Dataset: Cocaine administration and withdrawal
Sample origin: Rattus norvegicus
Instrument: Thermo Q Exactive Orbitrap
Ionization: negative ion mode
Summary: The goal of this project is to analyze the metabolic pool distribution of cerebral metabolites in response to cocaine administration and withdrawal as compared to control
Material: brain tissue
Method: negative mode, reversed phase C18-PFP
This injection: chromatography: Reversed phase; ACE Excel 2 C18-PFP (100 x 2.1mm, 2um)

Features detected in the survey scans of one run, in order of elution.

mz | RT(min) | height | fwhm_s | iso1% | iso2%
924.6 | 3.46 | 5.7e3 | 2 | - | -
937.4 | 3.47 | 3.2e4 | 3 | - | -
659.8 | 3.47 | 1.4e4 | 2 | - | -
926.5 | 3.47 | 1.4e4 | 2 | 28 | -
978.4 | 3.47 | 1.3e4 | 2 | 40 | -
906.2 | 3.47 | 1.2e4 | 3 | - | -
872.5 | 3.47 | 9.2e3 | 8 | - | -
925.2 | 3.47 | 9.2e3 | 4 | - | -
990.3 | 3.47 | 6.6e3 | 4 | - | -
963.3 | 3.47 | 6.1e3 | 3 | - | -
915.6 | 3.47 | 6.0e3 | 3 | 83 | -
894.2 | 3.48 | 3.6e4 | 2 | - | -
905.6 | 3.48 | 1.0e4 | 3 | - | -
792.0 | 3.49 | 1.3e4 | 3 | - | -
961.7 | 3.49 | 7.2e3 | 4 | - | -
759.1 | 3.49 | 7.2e3 | 3 | 18 | -
386.3 | 3.49 | 1.3e4 | 2 | 22 | 19
708.6 | 3.49 | 1.2e4 | 3 | - | -
938.5 | 3.49 | 6.4e3 | 2 | - | -
651.5 | 3.49 | 6.0e3 | 5 | - | -
798.8 | 3.51 | 1.6e4 | 2 | - | -
328.3 | 3.51 | 1.1e4 | 2 | - | -
873.5 | 3.51 | 8.8e3 | 7 | - | -
639.0 | 3.51 | 7.9e3 | 2 | - | -
323.2 | 3.51 | 6.2e3 | 3 | - | -
801.7 | 3.52 | 7.7e3 | 3 | - | -
195.1 | 3.53 | 9.7e3 | 4 | - | -
849.7 | 3.54 | 2.9e4 | 4 | - | -
873.0 | 3.54 | 1.9e4 | 3 | - | -
239.0 | 3.54 | 7.0e3 | 5 | - | -
922.8 | 3.54 | 5.9e3 | 4 | - | -
708.5 | 3.54 | 2.2e4 | 2 | 19 | -
375.1 | 3.54 | 1.2e4 | 2 | - | -
207.2 | 3.54 | 7.9e3 | 2 | - | -
415.3 | 3.54 | 7.9e3 | 3 | - | -
738.9 | 3.54 | 7.6e3 | 3 | - | -
654.5 | 3.54 | 7.6e3 | 2 | - | -
823.3 | 3.54 | 5.7e3 | 1 | - | -
377.1 | 3.55 | 1.1e4 | 2 | 26 | -
949.9 | 3.56 | 6.3e3 | 6 | - | -
